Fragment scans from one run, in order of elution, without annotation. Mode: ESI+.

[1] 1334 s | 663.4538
strong (>30%): 607.3919 551.3293 495.2666
medium (5-30%): 579.0135 544.7398 439.2073 433.4115 83.9743
weak (<5%): 589.3053 534.1635 274.0656 65.9805 52.9640

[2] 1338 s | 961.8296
strong (>30%): 184.0736
medium (5-30%): 186.0780 185.0773
weak (<5%): 908.8527 695.0615 643.6123 466.0484 454.8478 293.1507 242.9647 182.0143 166.1019 86.0969

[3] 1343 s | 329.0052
strong (>30%): 174.9925 98.9851
medium (5-30%): 252.9996 176.9898
weak (<5%): 190.1422 125.0212 116.9957

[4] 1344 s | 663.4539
strong (>30%): 607.3930 551.3292 495.2670
medium (5-30%): 463.9036 439.2061 56.0861
weak (<5%): 189.0746 167.8082

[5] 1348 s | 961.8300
strong (>30%): 184.0737
medium (5-30%): 186.0784 185.0773
weak (<5%): 704.8389 695.0941 86.0971 69.0666

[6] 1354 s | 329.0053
strong (>30%): 174.9926 98.9852
medium (5-30%): 213.2132 176.9912
weak (<5%): 183.0854 126.0297 62.0609

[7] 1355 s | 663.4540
strong (>30%): 551.3293 495.2667
medium (5-30%): 663.4581 607.3931 439.2068
weak (<5%): 402.7636 236.0547 182.7962 124.1064 101.0632 97.9433 94.0553

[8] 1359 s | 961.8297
strong (>30%): 184.0737
medium (5-30%): 186.0782 185.0773
weak (<5%): 783.9971 439.1053 297.3499 187.0825 175.0584 126.1057 95.9172 91.9656

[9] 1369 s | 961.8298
strong (>30%): 185.0772 184.0736
medium (5-30%): 186.0778
weak (<5%): 903.7172 573.0681 172.1202 169.0497 167.0284 156.0506 112.0492 104.0954 86.0969 79.0081

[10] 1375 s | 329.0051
strong (>30%): 98.9851
medium (5-30%): 176.9907 174.9924
weak (<5%): 275.7689 252.9990 193.8286 120.8739 112.0904 81.9079 64.0060

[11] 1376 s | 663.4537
strong (>30%): 607.3931 551.3292 495.2663
medium (5-30%): 439.2079
weak (<5%): 648.5649 489.0626 443.6570 397.1997 372.9246 357.2427 350.9225 336.9186 336.0341 211.0641 186.2213 138.0127 101.9453 55.0281

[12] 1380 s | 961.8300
strong (>30%): 184.0737
medium (5-30%): 186.0783 185.0773
weak (<5%): 947.7174 794.5969 713.4423 623.2518 599.0344 421.8043 388.7024 294.3188 211.1890 126.0210

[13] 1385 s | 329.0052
strong (>30%): 174.9925 98.9850
medium (5-30%): 176.9895
weak (<5%): 252.9987 159.0432 123.0800 62.9753

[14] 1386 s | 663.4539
strong (>30%): 551.3297 495.2670
medium (5-30%): 656.3421 607.3916 551.3726 538.4509 439.2054 409.7849 409.3874 365.2329 137.9855 88.9453 83.9567 55.9071
weak (<5%): 133.9818 133.1087 69.8860 55.0148

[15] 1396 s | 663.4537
strong (>30%): 551.3291 495.2669
medium (5-30%): 636.2900 607.3927 520.2911 509.4903 476.1071 439.2039 396.0551 344.4191 232.2546
weak (<5%): 289.0375 259.2208 76.0421

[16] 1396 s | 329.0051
strong (>30%): 174.9923 98.9850
medium (5-30%): 176.9895
weak (<5%): 252.9988 111.8467 102.0908 100.0523 65.8911

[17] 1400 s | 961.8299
strong (>30%): 184.0737
medium (5-30%): 186.0798 185.0770
weak (<5%): 951.2204 944.9342 751.1229 570.1271 454.4370 193.0209 149.0947 145.1180 125.0007 102.0476 96.8939 95.0044 91.9629 75.9918 74.9076

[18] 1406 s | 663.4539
strong (>30%): 551.3297 495.2665
medium (5-30%): 607.3905
weak (<5%): 630.3524 495.1855 439.2057 236.1572 87.1026 80.0059

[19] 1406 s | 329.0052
strong (>30%): 174.9924 98.9850
medium (5-30%): 176.9895
weak (<5%): 311.8062 291.2794 252.9981 223.8226 145.8981 136.9881 116.9956 105.0302 70.0972 67.9678

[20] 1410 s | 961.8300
strong (>30%): 184.0737
medium (5-30%): 186.0794 185.0773
weak (<5%): 936.9247 873.9728 818.5951 720.9598 600.1496 531.9272 442.4807 420.3600 390.2607 273.1492 119.0803

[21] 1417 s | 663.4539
strong (>30%): 607.3917 551.3298 495.2663
medium (5-30%): 663.4604 551.3729 439.2063 77.0910
weak (<5%): 445.1689 328.7340 141.1780 140.9987 92.9120 69.0910 66.0494 65.9052 59.0161 55.0281

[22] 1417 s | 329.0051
strong (>30%): 174.9925 98.9850
medium (5-30%): 176.9906
weak (<5%): 326.1799 251.0023 236.0623 172.0643 127.8766 50.9948

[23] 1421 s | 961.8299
strong (>30%): 184.0736
medium (5-30%): 186.0799 185.0773
weak (<5%): 648.2180 499.5201 201.1908 147.9905 125.0010 112.9527 89.0470

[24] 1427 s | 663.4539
strong (>30%): 551.3294 495.2668
medium (5-30%): 638.4410 607.3909 480.9204 459.2669 439.2057 197.9738
weak (<5%): 511.8139 386.3026 193.9576 128.0895 55.0280 51.9766

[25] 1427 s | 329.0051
strong (>30%): 174.9925 98.9850
medium (5-30%): 176.9893
weak (<5%): 252.9993 226.8128 116.9957

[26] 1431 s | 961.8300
strong (>30%): 184.0736
medium (5-30%): 186.0795 185.0770
weak (<5%): 735.3759 708.2805 678.6832 407.0011 303.0973 300.7429 282.0085 199.8180 186.0709 138.1162 109.0763

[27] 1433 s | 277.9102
strong (>30%): 90.9775
medium (5-30%): 211.1371
weak (<5%): 230.2245 73.0546 63.0903 59.9022

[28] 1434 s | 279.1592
strong (>30%): 149.0237
medium (5-30%): 251.2376 184.9112 174.2158 90.9774 57.0705

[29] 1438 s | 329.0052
strong (>30%): 98.9850
medium (5-30%): 271.2493 233.2913 176.9901 174.9937 124.9100 60.0390

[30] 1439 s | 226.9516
strong (>30%): 90.9775
medium (5-30%): 158.9644
weak (<5%): 211.9205

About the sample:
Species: Komagataella phaffii
Instrument: Q Exactive HF
Method: reverse phase C18 (HSS T3), positive mode, Q Exactive HF
Extract: lipid extract
Data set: Komagataella phaffii lipids RP 27min
Accession: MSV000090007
